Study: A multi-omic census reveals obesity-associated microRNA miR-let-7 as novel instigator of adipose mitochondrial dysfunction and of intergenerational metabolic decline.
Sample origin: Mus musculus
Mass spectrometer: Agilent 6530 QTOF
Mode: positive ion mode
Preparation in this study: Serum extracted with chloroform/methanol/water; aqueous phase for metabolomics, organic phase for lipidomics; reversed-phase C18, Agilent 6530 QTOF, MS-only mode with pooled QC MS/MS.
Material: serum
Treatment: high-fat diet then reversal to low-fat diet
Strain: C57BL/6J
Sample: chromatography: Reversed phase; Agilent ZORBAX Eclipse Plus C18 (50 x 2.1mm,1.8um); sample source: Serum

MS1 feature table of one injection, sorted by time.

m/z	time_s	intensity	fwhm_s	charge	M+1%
458.282	409	9.5e2	7	-	-
353.336	409	7.4e2	5	-	-
209.155	409	2.6e3	2	-	-
147.982	409	1.1e3	16	-	-
321.242	410	7.4e2	2	-	-
393.250	410	1.2e3	5	-	-
327.381	410	2.6e3	6	-	-
352.339	410	2.0e3	28	-	-
544.344	410	8.6e2	3	-	-
100.183	410	8.5e2	6	-	-
295.221	411	7.0e2	4	-	-
899.443	411	1.1e3	16	-	-
297.244	411	9.1e2	5	-	-
297.240	412	7.7e2	5	-	-
122.053	412	3.0e3	94	-	-
145.111	412	9.2e2	3	-	-
327.384	412	2.2e3	3	-	-
393.242	412	1.1e3	5	-	-
997.696	412	8.1e2	3	-	-
337.232	412	6.9e2	5	-	-
276.166	412	6.8e2	5	-	-
217.106	413	1.4e3	15	-	-
122.093	413	1.3e3	30	-	-
226.951	413	9.5e2	11	-	-
458.278	413	1.1e3	7	-	-
353.238	413	8.3e2	2	-	-
100.187	413	8.1e2	3	-	-
227.126	413	1.8e3	15	-	-
124.088	413	8.5e2	17	-	-
178.121	413	8.3e2	10	-	-
200.202	414	4.1e3	2	1	22
287.159	414	2.2e3	2	-	-
923.016	414	1.7e3	11	-	-
922.540	414	9.2e2	4	1	57
355.268	414	9.0e2	13	-	-
371.257	414	6.9e2	2	-	-
121.139	414	1.7e3	12	-	-
319.224	414	1.4e3	14	-	-
922.550	414	8.0e2	7	1	65
195.125	414	8.0e2	10	-	-
354.286	415	2.1e3	2	-	-
100.156	415	1.7e3	20	-	-
393.250	415	1.4e3	2	-	-
804.482	415	1.2e3	5	1	46
447.347	415	8.8e2	3	-	-
406.205	415	1.1e3	21	-	-
327.078	416	2.8e3	2	-	-
393.245	416	1.8e3	2	-	-
443.306	416	1.4e3	8	-	-
455.313	416	9.1e2	3	-	-
371.262	416	7.9e2	2	-	-
304.297	416	7.0e2	4	-	-
90.507	417	8.8e2	6	-	-
124.087	417	8.7e2	10	-	-
335.221	417	7.2e2	2	-	-
411.250	417	7.1e2	7	-	-
145.112	417	9.7e2	6	-	-
353.247	417	7.7e2	4	-	-
217.108	417	1.3e3	5	-	-
409.224	417	6.8e2	6	-	-
480.237	418	1.7e3	10	-	-
114.067	418	1.4e3	16	-	-
217.104	418	1.2e3	6	-	-
147.983	418	1.1e3	22	-	-
100.183	418	9.4e2	6	-	-
257.304	418	7.9e2	8	-	-
261.137	418	7.8e2	2	-	-
147.076	418	7.8e2	3	-	-
454.295	418	1.8e3	2	-	-
158.154	418	9.6e2	10	-	-
238.178	418	7.7e2	4	-	-
360.343	418	7.1e2	2	-	-
518.323	418	2.5e3	3	1	42
420.535	418	9.5e2	3	-	-
455.305	419	1.2e3	16	1	37
337.231	419	9.0e2	8	-	-
447.345	419	8.9e2	3	-	-
57.070	419	8.0e2	3	-	-
332.205	419	6.9e2	9	-	-
452.519	419	2.5e3	2	1	42
422.326	419	1.1e3	4	-	-
297.243	419	8.2e2	3	-	-
136.050	419	7.1e2	3	-	-
60.045	419	2.7e3	56	-	-
416.302	419	9.4e2	3	-	-
325.224	420	2.2e3	3	-	-
494.151	420	1.0e3	2	-	-
366.242	420	1.9e3	2	-	-
555.318	420	1.6e3	2	-	-
707.466	420	7.9e2	2	-	-
546.358	420	8.8e2	4	-	-
297.240	420	7.8e2	3	-	-
406.201	421	1.7e3	2	1	39
59.061	421	1.5e3	3	-	-
393.240	421	7.6e2	3	-	-
238.182	422	7.6e2	3	-	-
998.693	422	7.1e2	9	-	-
1020.765	422	6.9e2	9	-	-
414.428	422	1.0e3	3	-	-
901.435	422	7.1e2	2	-	-
243.138	422	3.8e3	3	-	-
184.985	423	1.6e3	16	-	-
862.528	423	1.2e3	5	1	58
186.980	423	8.3e2	13	-	-
980.595	423	7.5e2	4	-	-
337.158	423	7.1e2	3	-	-
391.279	423	7.0e2	9	-	-
158.156	423	7.7e2	4	-	-
328.383	423	7.0e2	14	-	-
859.606	424	2.8e3	32	-	-
1013.666	424	7.7e2	26	1	77
145.078	424	1.5e3	6	-	-
459.274	424	7.1e2	5	-	-
484.381	424	7.0e2	4	-	-
121.140	424	1.5e3	15	-	-
997.692	424	1.2e3	15	-	-
90.508	425	1.0e3	9	-	-
391.285	425	1.0e3	7	-	-
121.169	425	9.4e2	7	-	-
276.166	425	7.3e2	10	-	-
158.154	425	7.5e2	4	-	-
501.164	425	9.4e2	17	-	-
901.425	425	1.0e3	5	1	55
269.209	425	7.1e2	2	-	-
313.236	426	3.9e3	5	-	-
357.262	426	2.9e3	4	1	28
319.228	426	8.3e2	3	-	-
401.290	426	8.0e2	4	-	-
352.316	426	3.0e3	3	-	-
308.280	426	2.2e3	4	-	-
434.334	426	1.7e3	19	-	-
291.252	426	1.5e3	4	-	-
396.330	426	1.1e3	5	-	-
417.299	426	1.7e3	18	-	-
158.964	426	9.9e2	10	-	-
329.209	426	9.0e2	5	-	-
178.121	426	8.4e2	8	-	-
121.172	426	7.5e2	2	-	-
336.223	426	7.3e2	3	-	-
392.172	427	1.2e3	7	-	-
100.183	427	7.8e2	5	-	-
340.360	427	1.6e3	6	-	-
406.202	427	1.2e3	10	-	-
480.231	427	1.1e3	3	-	-
209.154	427	7.9e2	2	-	-
304.303	428	7.5e2	2	-	-
195.123	428	6.9e2	3	-	-
145.111	428	9.3e2	6	-	-
261.132	428	9.1e2	7	-	-
217.104	428	1.2e3	11	-	-
274.272	428	1.1e3	2	-	-
257.304	428	9.1e2	14	-	-
143.957	428	7.9e2	3	-	-
586.311	429	1.9e3	6	1	39
365.140	429	1.6e3	4	-	-
145.079	429	1.5e3	4	-	-
121.169	429	8.9e2	12	-	-
534.302	429	1.1e3	1	-	-
229.270	429	6.9e2	13	-	-
405.301	429	7.4e2	5	-	-
998.688	429	6.8e2	2	-	-
114.066	430	1.2e3	8	-	-
422.321	430	1.0e3	2	-	-
258.242	430	8.7e2	2	-	-
330.264	430	2.8e3	4	-	-
337.228	430	9.3e2	3	-	-
294.177	430	8.5e2	4	-	-
900.447	430	7.7e2	9	-	-
238.180	430	7.5e2	3	-	-
480.238	430	1.2e3	6	-	-
534.294	430	1.1e3	4	1	52
351.198	430	1.1e3	4	-	-
654.293	430	8.3e2	6	-	-
340.357	431	1.7e3	15	-	-
447.344	431	1.4e3	15	1	32
455.309	431	1.0e3	12	-	-
434.336	431	1.7e3	8	-	-
831.414	431	1.2e3	6	1	57
847.383	431	7.6e2	6	-	-
124.087	432	8.8e2	17	-	-
383.208	432	8.7e2	1	-	-
920.568	432	1.2e3	4	1	54
620.434	432	7.3e2	2	-	-
258.245	432	1.1e3	7	-	-
64.081	432	8.7e2	13	-	-
178.120	432	8.6e2	3	-	-
335.214	433	1.2e3	2	-	-
572.434	433	7.9e2	2	-	-
480.236	433	1.4e3	15	-	-
261.130	433	9.2e2	11	-	-
406.200	433	1.5e3	5	-	-
532.379	433	8.6e2	3	-	-
925.522	433	7.8e2	5	-	-
860.608	434	1.8e3	35	-	-
226.952	434	1.7e3	21	-	-
528.412	434	7.1e2	3	-	-
528.404	434	1.1e3	3	-	-
319.227	434	7.0e2	12	-	-
178.124	434	6.9e2	3	-	-
417.294	435	1.5e3	7	1	42
445.315	435	1.3e3	2	-	-
444.330	435	9.5e2	2	-	-
449.291	435	8.0e2	2	-	-
902.427	435	7.7e2	3	-	-
488.357	435	7.3e2	2	-	-
352.321	435	2.3e3	3	-	-
484.383	435	1.5e3	3	-	-
405.285	435	1.0e3	4	-	-
406.279	435	2.5e3	2	-	-
396.331	435	2.4e3	3	-	-
401.288	435	2.0e3	3	-	-
743.420	435	1.0e3	2	-	-
440.357	436	2.3e3	3	-	-
357.260	436	2.2e3	4	-	-
259.158	436	1.7e3	2	-	-
357.265	436	1.9e3	4	1	22
308.280	436	1.4e3	3	-	-
158.964	436	1.1e3	19	-	-
664.453	436	7.9e2	12	-	-
902.417	436	7.8e2	2	-	-
335.276	436	7.7e2	4	-	-
313.234	437	2.0e3	4	-	-
143.958	437	1.2e3	4	-	-
182.188	437	9.7e2	2	-	-
243.134	437	8.9e2	4	-	-
186.981	437	9.4e2	3	-	-
184.986	438	2.2e3	7	-	-
217.106	438	1.5e3	28	-	-
122.093	438	1.4e3	19	-	-
118.086	438	7.7e2	5	-	-
238.180	438	6.9e2	4	-	-
227.126	438	2.5e3	17	-	-
943.991	438	1.8e3	40	1	34
447.343	438	1.2e3	5	-	-
114.068	438	1.1e3	22	-	-
415.302	438	1.5e3	5	1	35
301.141	438	1.3e3	3	-	-
100.184	438	8.4e2	21	-	-
100.156	439	1.6e3	9	-	-
426.313	439	7.9e2	12	-	-
276.166	439	7.8e2	4	-	-
410.346	439	1.4e3	5	-	-
417.299	440	1.5e3	12	1	28
339.271	440	7.3e2	7	-	-
135.003	440	7.7e2	13	-	-
434.334	440	1.8e3	16	-	-
366.321	440	1.2e3	4	-	-
405.293	440	8.2e2	14	-	-
158.153	440	7.3e2	21	-	-
327.382	441	3.3e3	59	-	-
145.078	441	1.4e3	2	-	-
371.282	441	1.2e3	4	-	-
327.251	441	1.1e3	5	-	-
997.694	441	8.5e2	7	1	74
128.151	441	9.7e2	9	-	-
257.301	442	9.5e2	3	-	-
379.265	442	8.5e2	6	-	-
371.277	442	7.9e2	2	-	-
915.417	442	6.9e2	4	-	-
917.395	443	1.5e3	6	1	48
294.179	443	8.8e2	11	-	-
861.608	443	8.1e2	28	-	-
983.554	443	7.7e2	4	-	-
121.140	443	1.4e3	14	-	-
901.421	443	3.0e3	6	1	47
896.475	443	1.3e3	3	1	56
352.340	443	1.3e3	6	-	-
455.305	443	1.1e3	2	-	-
923.012	443	1.0e3	5	-	-
273.170	444	7.6e2	7	-	-
458.278	444	1.4e3	26	-	-
978.600	444	8.8e2	2	-	-
459.271	444	8.4e2	5	-	-
978.610	444	7.5e2	5	-	-
410.349	445	7.8e2	2	-	-
341.283	445	1.0e3	6	-	-
384.273	445	8.7e2	3	-	-
297.244	445	7.0e2	5	-	-
145.075	445	1.3e3	2	-	-
65.020	445	8.7e2	3	-	-
369.124	446	2.5e3	2	1	28
544.339	446	1.9e3	8	1	34
342.375	446	1.3e3	3	-	-
124.086	446	8.8e2	10	-	-
270.242	446	1.2e3	2	-	-
366.321	446	7.8e2	4	-	-
898.607	446	1.6e3	3	1	58
523.358	446	1.3e3	6	-	-
379.262	446	8.8e2	2	-	-
263.075	447	6.9e2	5	-	-
859.603	447	3.8e3	26	-	-
522.355	447	3.6e3	11	-	-
340.361	447	1.5e3	7	-	-
458.288	447	1.3e3	2	-	-
352.336	447	1.2e3	3	-	-
294.181	447	7.9e2	3	-	-
417.295	448	1.5e3	3	1	38
497.344	448	8.3e2	2	-	-
875.513	448	7.6e2	3	-	-
271.153	448	7.5e2	3	-	-
831.490	448	1.4e3	4	-	-
997.687	448	7.5e2	12	-	-
815.512	449	3.3e3	4	1	47
304.299	449	7.1e2	10	-	-
458.278	449	1.3e3	3	-	-
399.272	449	9.9e2	2	-	-
143.957	449	7.7e2	8	-	-
518.330	449	7.4e2	2	-	-
147.982	449	1.0e3	12	-	-
895.483	449	9.0e2	4	-	-
383.206	449	8.0e2	6	-	-
407.209	449	7.5e2	4	-	-
483.248	450	1.1e3	2	-	-
501.163	450	8.0e2	6	-	-
771.488	450	4.0e3	4	1	52
915.411	450	1.3e3	5	-	-
406.201	450	1.3e3	2	-	-
417.301	450	1.1e3	5	-	-
787.464	450	2.2e3	4	1	43
261.132	450	1.0e3	10	-	-
352.338	450	9.7e2	11	-	-
478.288	450	6.8e2	4	-	-
727.461	451	3.8e3	3	-	-
422.325	451	2.0e3	19	-	-
145.079	451	1.4e3	8	-	-
729.466	451	7.7e2	4	-	-
124.084	451	7.6e2	4	-	-
743.435	451	2.0e3	3	1	49
64.081	451	8.2e2	6	-	-
178.124	451	7.3e2	5	-	-
480.232	451	1.1e3	5	1	36
523.351	451	1.1e3	2	-	-
831.480	451	7.6e2	2	-	-
728.462	452	1.6e3	4	-	-
184.985	452	1.4e3	8	-	-
923.017	452	1.0e3	11	-	-
699.409	452	1.5e3	3	1	55
485.198	452	1.1e3	8	-	-
683.434	453	3.0e3	4	1	54
227.126	453	1.9e3	14	-	-
145.113	453	8.5e2	6	-	-
639.404	453	2.7e3	4	1	40
501.169	453	8.1e2	3	-	-
441.190	453	2.9e3	2	1	29
896.489	453	8.2e2	3	-	-
664.455	453	7.6e2	16	-	-
271.152	453	6.9e2	2	-	-
655.383	454	1.1e3	2	1	51
195.122	454	7.6e2	2	-	-
485.189	454	1.3e3	3	-	-
923.005	454	1.1e3	4	-	-
900.445	454	2.1e3	4	-	-
595.384	454	2.1e3	4	-	-
434.329	454	1.8e3	1	-	-
122.092	454	1.3e3	12	-	-
150.026	454	9.6e2	16	-	-
596.380	454	9.3e2	3	-	-
122.055	455	2.1e3	5	-	-
342.371	455	1.6e3	13	-	-
496.338	455	9.1e2	9	-	-
274.274	455	8.1e2	6	-	-
271.153	455	7.5e2	7	-	-
551.359	455	2.1e3	3	-	-
340.361	455	1.7e3	3	-	-
417.299	455	1.5e3	6	-	-
567.327	455	9.3e2	3	-	-
426.310	455	8.1e2	4	-	-
507.332	456	2.8e3	3	1	48
298.347	456	7.5e2	2	-	-
389.236	456	7.1e2	4	-	-
463.305	456	4.1e3	3	-	-
375.249	456	3.5e3	3	1	38
370.296	456	3.0e3	3	1	36
434.337	456	1.6e3	2	-	-
479.276	456	1.0e3	3	-	-
375.253	456	3.3e3	3	1	40
811.569	456	7.9e2	2	-	-
508.326	457	1.1e3	3	-	-
464.299	457	1.1e3	2	-	-
429.314	457	7.9e2	7	-	-
147.076	457	7.6e2	4	-	-
263.076	457	7.3e2	6	-	-
480.242	457	1.1e3	2	-	-
294.178	457	9.0e2	11	-	-
64.082	457	8.0e2	7	-	-
147.985	457	8.2e2	2	-	-
434.332	458	1.6e3	2	-	-
182.190	458	1.3e3	51	-	-
121.168	458	7.3e2	3	-	-
340.356	458	1.7e3	9	-	-
217.102	458	1.3e3	6	-	-
485.189	458	1.3e3	9	-	-
391.284	458	9.7e2	5	-	-
385.289	459	8.7e2	5	-	-
844.516	459	1.2e3	3	1	58
455.306	459	1.1e3	19	-	-
380.331	459	7.8e2	5	-	-
923.011	459	1.1e3	29	-	-
800.483	459	8.9e2	5	-	-
501.163	459	8.2e2	4	-	-
